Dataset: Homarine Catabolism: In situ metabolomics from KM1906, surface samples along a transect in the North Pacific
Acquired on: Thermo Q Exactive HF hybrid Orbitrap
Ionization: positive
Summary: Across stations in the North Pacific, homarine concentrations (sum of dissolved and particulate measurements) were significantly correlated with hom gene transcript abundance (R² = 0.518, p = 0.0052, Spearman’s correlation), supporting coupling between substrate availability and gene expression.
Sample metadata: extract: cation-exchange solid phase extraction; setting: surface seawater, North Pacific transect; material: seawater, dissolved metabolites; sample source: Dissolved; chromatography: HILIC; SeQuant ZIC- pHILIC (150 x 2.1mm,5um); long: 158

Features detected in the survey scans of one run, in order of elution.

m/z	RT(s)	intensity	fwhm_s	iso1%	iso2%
124.112	550	2.5e4	20	-	-
87.064	550	1.9e4	32	-	-
196.081	550	1.8e4	15	-	-
113.060	550	1.6e4	39	-	-
76.103	551	8.1e4	14	-	-
373.095	551	5.7e4	11	-	-
196.865	551	4.5e4	25	-	-
124.040	551	3.7e4	19	-	-
418.153	551	3.0e4	14	-	-
117.074	551	2.9e4	18	-	-
75.097	551	2.5e4	12	-	-
372.089	551	2.1e4	8	-	-
174.113	551	1.8e4	59	-	-
134.097	551	1.6e4	13	-	-
84.081	551	1.5e4	24	-	-
167.079	552	2.4e4	18	-	-
201.092	552	2.2e4	17	-	-
188.128	552	2.0e4	57	-	-
227.303	552	1.8e4	6	-	-
137.082	552	1.8e4	58	-	-
313.176	552	1.6e4	39	-	-
95.019	552	1.6e4	20	-	-
140.904	553	4.7e4	26	-	-
258.818	553	2.2e4	18	-	-
263.952	553	1.9e4	15	-	-
158.097	553	1.7e4	33	-	-
284.295	553	1.5e4	10	-	-
190.050	554	7.1e4	20	-	-
349.995	554	6.0e4	28	-	-
520.356	554	2.4e4	27	-	-
125.119	554	2.2e4	16	-	-
251.223	554	1.9e4	16	-	-
99.092	554	1.9e4	47	-	-
416.374	554	1.8e4	34	-	-
516.806	554	1.7e4	22	-	-
141.091	554	1.7e4	34	-	-
216.095	555	4.4e4	53	-	-
104.024	555	2.0e4	16	-	-
172.039	555	1.9e4	13	-	-
409.950	556	3.9e4	24	-	-
244.061	556	3.9e4	20	-	-
98.985	556	3.5e4	33	-	-
156.984	556	3.4e4	22	-	-
340.349	556	2.0e4	22	-	-
720.021	556	1.8e4	7	-	-
200.859	556	1.8e4	21	-	-
209.988	556	1.7e4	7	-	-
179.064	556	1.6e4	4	-	-
116.053	556	1.5e4	21	-	-
115.087	556	1.5e4	31	-	-
184.061	556	2.2e4	27	-	-
718.023	556	2.1e4	8	-	-
456.884	556	1.9e4	50	-	-
114.067	556	1.8e4	55	-	-
244.118	558	4.8e4	80	-	-
256.821	558	3.7e4	21	-	-
77.039	558	3.1e4	85	-	-
416.217	558	2.4e4	10	-	-
115.051	558	2.3e4	21	-	-
233.872	558	1.9e4	20	-	-
285.201	558	1.6e4	30	-	-
142.996	558	1.6e4	13	-	-
447.348	558	1.5e4	14	-	-
205.993	559	2.9e4	24	-	-
254.824	559	2.5e4	23	-	-
151.097	559	2.0e4	58	-	-
194.045	559	1.8e4	12	-	-
182.081	559	1.5e4	18	-	-
294.033	560	5.1e4	29	-	-
139.112	560	1.9e4	82	-	-
144.102	560	1.5e4	26	-	-
351.991	561	3.9e4	28	-	-
159.065	561	1.9e4	25	-	-
211.108	561	1.7e4	56	-	-
265.949	561	1.5e4	6	-	-
207.040	562	3.1e4	17	-	-
121.975	562	3.0e4	27	-	-
241.004	562	1.9e4	39	-	-
88.022	562	1.5e4	23	-	-
148.035	563	4.7e4	41	-	-
407.953	563	2.5e4	24	-	-
120.081	563	1.5e4	5	-	-
217.118	563	1.5e4	14	-	-
138.907	564	6.5e4	25	-	-
198.862	564	4.7e4	23	-	-
252.144	564	1.9e4	59	-	-
316.777	564	1.5e4	7	-	-
226.108	565	4.2e4	31	-	-
198.011	565	3.9e4	25	-	-
360.181	565	2.2e4	172	-	-
216.940	565	2.2e4	20	-	-
98.061	565	2.0e4	135	-	-
96.033	565	1.8e4	74	-	-
231.875	565	1.8e4	17	-	-
314.780	565	1.8e4	16	-	-
214.943	566	2.8e4	22	-	-
140.144	566	2.1e4	65	-	-
476.858	566	1.8e4	11	-	-
262.144	566	1.6e4	23	-	-
96.922	567	4.1e4	28	-	-
332.186	567	1.9e4	14	-	-
115.087	567	1.7e4	39	-	-
153.077	567	1.4e4	33	-	-
174.994	568	2.4e4	30	-	-
98.919	568	2.2e4	26	-	-
289.176	568	2.1e4	31	-	-
141.984	568	1.8e4	21	-	-
148.039	569	1.9e4	61	-	-
140.959	569	8.7e4	208	-	-
458.847	569	2.8e4	32	-	-
143.082	569	2.3e4	25	-	-
246.099	569	1.8e4	16	-	-
202.180	569	1.7e4	24	-	-
133.105	569	1.7e4	30	-	-
154.086	569	1.6e4	51	-	-
146.000	570	8.4e4	16	-	-
189.015	570	2.2e4	17	-	-
436.343	570	2.0e4	55	-	-
230.175	570	1.9e4	19	-	-
244.264	570	1.6e4	26	-	-
354.873	570	1.5e4	7	-	-
210.930	571	1.6e4	60	-	-
147.998	572	2.6e4	18	-	-
414.840	572	2.0e4	11	-	-
343.155	572	1.6e4	22	-	-
311.905	572	1.6e4	11	-	-
276.895	573	3.8e4	20	-	-
336.862	573	2.4e4	16	-	-
147.081	574	1.9e4	64	-	-
227.302	575	1.9e4	79	-	-
113.060	575	1.7e4	28	-	-
185.154	575	1.5e4	12	-	-
192.951	576	3.0e4	18	-	-
133.061	576	1.6e4	12	-	-
134.081	577	4.8e4	14	-	-
102.034	577	1.5e4	10	-	-
227.201	578	1.6e4	27	-	-
102.067	578	1.5e4	40	-	-
430.025	579	2.2e4	66	-	-
90.056	579	2.0e4	37	-	-
140.082	579	1.8e4	22	-	-
357.099	579	1.6e4	30	-	-
304.900	579	1.5e4	17	-	-
136.112	579	1.5e4	18	-	-
360.324	580	1.6e4	5	-	-
574.853	580	1.5e4	22	-	-
126.053	581	3.4e4	38	-	-
176.140	581	1.7e4	8	-	-
220.926	581	1.5e4	16	-	-
167.045	582	2.2e4	13	-	-
160.097	582	2.0e4	59	-	-
145.097	582	1.6e4	29	-	-
139.076	582	1.5e4	14	-	-
151.062	583	4.6e4	16	-	-
188.027	583	2.4e4	68	-	-
73.040	583	2.0e4	22	-	-
381.298	583	2.0e4	9	-	-
148.097	583	1.8e4	21	-	-
316.955	583	1.7e4	14	-	-
477.869	583	1.6e4	16	-	-
73.085	583	1.6e4	31	-	-
335.979	583	4.8e4	121	-	-
120.056	583	4.4e4	20	-	-
96.056	583	3.6e4	11	-	-
178.108	583	2.8e4	34	-	-
256.059	583	2.7e4	56	-	-
109.076	583	2.5e4	85	-	-
123.117	583	2.3e4	28	-	-
179.064	583	2.2e4	48	-	-
106.075	583	2.0e4	111	-	-
473.898	583	2.0e4	32	-	-
291.069	583	1.9e4	71	-	-
97.051	583	1.9e4	13	-	-
369.135	583	1.8e4	79	-	-
390.965	583	1.7e4	31	-	-
212.165	583	1.6e4	48	-	-
60.058	584	4.4e4	99	-	-
107.061	584	2.1e4	26	-	-
144.081	584	1.8e4	23	-	-
106.066	584	1.7e4	21	-	-
154.059	584	1.6e4	16	-	-
93.070	584	1.5e4	16	-	-
150.128	584	1.5e4	16	-	-
212.033	585	4.1e4	50	-	-
105.070	585	2.1e4	20	-	-
140.144	585	1.9e4	47	-	-
261.144	585	1.9e4	109	-	-
106.053	585	1.5e4	9	-	-
146.980	586	7.6e4	319	-	-
105.068	586	2.5e4	42	-	-
211.097	586	2.2e4	55	-	-
445.166	586	1.8e4	40	-	-
198.113	586	1.7e4	23	-	-
226.036	586	1.6e4	14	-	-
155.118	586	1.5e4	12	-	-
188.948	586	1.5e4	44	-	-
222.950	587	1.9e4	28	-	-
102.055	587	1.9e4	20	-	-
158.081	587	1.8e4	56	-	-
384.359	587	1.8e4	32	-	-
158.097	587	1.6e4	40	-	-
166.054	587	1.6e4	12	-	-
88.022	587	1.5e4	10	-	-
183.102	587	1.5e4	19	-	-
152.046	588	9.0e4	15	-	-
171.068	588	5.0e4	18	-	-
192.058	588	2.3e4	19	-	-
130.065	588	1.5e4	18	-	-
95.019	589	1.9e4	25	-	-
84.081	589	1.5e4	15	-	-
162.113	590	3.4e4	15	-	-
244.061	590	2.1e4	26	-	-
130.134	590	1.6e4	34	-	-
60.058	591	4.9e4	26	-	-
253.029	591	2.7e4	17	-	-
136.047	591	2.6e4	16	-	-
187.144	591	2.5e4	21	-	-
247.050	591	1.9e4	12	-	-
130.061	591	1.7e4	10	-	-
179.074	592	4.3e4	18	-	-
193.050	592	2.2e4	15	-	-
284.295	592	1.9e4	4	-	-
188.092	592	1.9e4	17	-	-
353.266	592	1.5e4	7	-	-
153.128	592	1.5e4	10	-	-
166.975	593	2.1e4	10	-	-
224.113	593	2.1e4	24	-	-
396.395	593	1.7e4	20	-	-
230.917	595	3.1e4	112	-	-
146.118	595	2.7e4	18	-	-
208.935	596	3.7e4	88	-	-
196.061	596	1.7e4	13	-	-
228.123	596	1.6e4	20	-	-
232.114	596	1.5e4	17	-	-
132.066	596	1.5e4	9	-	-
77.039	596	3.0e4	36	-	-
170.154	596	1.9e4	14	-	-
113.060	596	1.5e4	9	-	-
143.045	597	2.2e4	10	-	-
104.107	598	4.7e4	49	-	-
159.065	598	1.8e4	20	-	-
129.066	599	8.5e4	17	-	-
111.117	599	1.8e4	7	-	-
180.982	599	1.5e4	11	-	-
417.848	599	1.5e4	9	-	-
268.118	600	1.5e4	9	-	-
191.128	601	2.1e4	33	-	-
680.481	601	1.7e4	6	-	-
236.149	602	4.0e4	14	-	-
140.107	602	2.1e4	41	-	-
188.128	602	1.9e4	20	-	-
185.154	602	1.8e4	15	-	-
241.004	602	1.8e4	4	-	-
243.207	602	1.6e4	23	-	-
130.134	602	1.6e4	43	-	-
89.060	604	1.9e4	120	-	-
334.090	604	1.6e4	19	-	-
218.139	604	1.6e4	12	-	-
102.092	605	8.9e4	507	-	-
155.118	605	1.5e4	13	-	-
154.050	606	6.4e4	14	-	-
239.026	607	2.5e4	18	-	-
128.107	607	2.0e4	165	-	-
136.039	607	1.6e4	12	-	-
232.912	607	1.4e4	9	-	-
266.101	608	2.0e4	60	-	-
257.037	609	2.7e4	19	-	-
182.048	609	2.3e4	48	-	-
126.092	609	1.8e4	12	-	-
102.067	609	1.5e4	39	-	-
246.099	609	1.5e4	43	-	-
158.097	609	1.5e4	15	-	-
205.069	610	2.2e4	23	-	-
226.035	610	1.5e4	10	-	-
380.859	610	1.5e4	12	-	-
294.877	611	1.9e4	42	-	-
116.053	611	1.5e4	32	-	-
106.075	613	1.7e4	25	-	-
288.290	613	1.7e4	10	-	-
290.035	614	1.5e4	8	-	-
200.968	615	2.4e4	64	-	-
188.948	615	1.5e4	23	-	-
185.154	616	1.5e4	13	-	-
162.076	617	2.1e4	10	-	-
360.852	617	1.8e4	55	-	-
200.092	617	1.5e4	13	-	-
106.053	618	1.9e4	30	-	-
232.912	618	1.8e4	11	-	-
319.930	618	1.5e4	20	-	-
284.295	618	1.5e4	8	-	-
159.077	619	2.7e4	19	-	-
155.118	620	1.9e4	23	-	-
477.869	621	1.8e4	45	-	-
141.955	622	3.2e4	24	-	-
203.103	622	2.4e4	35	-	-
367.072	622	1.5e4	18	-	-
547.916	623	2.1e4	8	-	-
133.061	623	1.6e4	14	-	-
220.925	623	1.5e4	16	-	-
109.065	623	1.5e4	8	-	-
473.898	624	1.7e4	33	-	-
304.900	624	1.6e4	33	-	-
124.051	624	1.8e4	165	-	-
274.910	624	1.6e4	44	-	-
140.036	624	1.5e4	55	-	-
398.913	625	1.7e4	28	-	-
332.186	625	1.7e4	19	-	-
375.888	627	2.1e4	60	-	-
106.972	627	1.8e4	91	-	-
105.043	627	7.9e4	140	-	-
164.030	627	2.6e4	20	-	-
278.995	627	1.8e4	33	-	-
209.013	627	1.7e4	40	-	-
300.977	627	1.5e4	56	-	-
252.025	627	1.5e4	17	-	-
97.017	628	7.8e4	85	-	-
245.021	628	1.9e4	9	-	-
124.100	629	1.6e4	9	-	-
392.960	629	1.5e4	22	-	-
176.092	630	3.6e4	84	-	-
174.994	630	2.1e4	55	-	-
318.896	630	2.1e4	33	-	-
436.343	630	1.9e4	29	-	-
144.081	630	1.7e4	25	-	-
136.076	630	1.5e4	29	-	-
259.170	630	1.5e4	6	-	-
267.003	631	1.9e4	14	-	-
66.035	631	1.7e4	70	-	-
202.180	631	1.6e4	65	-	-
157.097	631	1.5e4	11	-	-
158.081	631	1.5e4	71	-	-
164.982	632	1.8e4	48	-	-
125.038	632	1.8e4	30	-	-
223.038	633	1.9e4	27	-	-
143.107	634	2.0e4	11	-	-
102.034	634	1.9e4	6	-	-
322.867	634	1.8e4	59	-	-
379.862	634	1.6e4	9	-	-
257.153	634	1.6e4	19	-	-
153.128	635	1.5e4	11	-	-
102.055	636	1.8e4	41	-	-
188.948	636	1.7e4	12	-	-
95.019	636	1.5e4	55	-	-
77.039	637	3.3e4	21	-	-
250.129	637	2.3e4	21	-	-
146.093	637	1.9e4	34	-	-
476.892	637	1.6e4	11	-	-
106.052	637	1.6e4	14	-	-
107.967	638	3.7e4	114	-	-
390.965	639	1.8e4	45	-	-
417.847	639	1.6e4	21	-	-
164.971	639	1.6e4	12	-	-
211.097	639	1.5e4	23	-	-
124.040	640	7.1e4	18	-	-
141.066	640	2.3e4	20	-	-
107.061	640	2.1e4	17	-	-
316.955	640	1.9e4	44	-	-
181.011	641	6.5e4	21	-	-
334.090	641	2.0e4	10	-	-
101.108	643	4.0e4	130	-	-
252.144	643	3.9e4	17	-	-
416.374	643	1.6e4	43	-	-
129.041	645	2.4e4	17	-	-
154.086	645	1.5e4	14	-	-
132.043	646	3.7e4	17	-	-
191.128	646	2.1e4	20	-	-
155.118	646	1.8e4	33	-	-
154.025	646	1.7e4	15	-	-
131.051	646	1.7e4	15	-	-
215.038	647	3.2e4	14	-	-
369.958	647	1.6e4	16	-	-
111.040	647	1.6e4	18	-	-
77.039	648	2.7e4	7	-	-
113.060	648	1.9e4	85	-	-
385.099	648	1.7e4	18	-	-
214.004	649	5.6e4	19	-	-
171.074	649	3.3e4	18	-	-
279.975	649	2.6e4	12	-	-
250.046	649	2.2e4	6	-	-
303.051	650	2.0e4	10	-	-
249.013	650	1.9e4	15	-	-
189.985	650	1.8e4	15	-	-
193.053	651	5.7e4	17	-	-
147.074	651	2.6e4	14	-	-
325.033	651	1.9e4	12	-	-
179.074	653	4.7e4	16	-	-
179.056	653	4.6e4	19	-	-
174.994	653	2.1e4	22	-	-
288.060	653	1.6e4	11	-	-
278.012	654	1.6e4	11	-	-
680.481	654	1.5e4	11	-	-
110.072	655	5.1e4	82	-	-
122.072	655	1.5e4	14	-	-
94.078	656	6.9e4	18	13	-
177.030	656	4.4e4	16	-	-
84.058	656	3.0e4	39	-	-
213.074	656	2.5e4	19	-	-
196.976	656	2.4e4	97	-	-
188.128	656	1.5e4	11	-	-
284.295	656	1.5e4	26	-	-
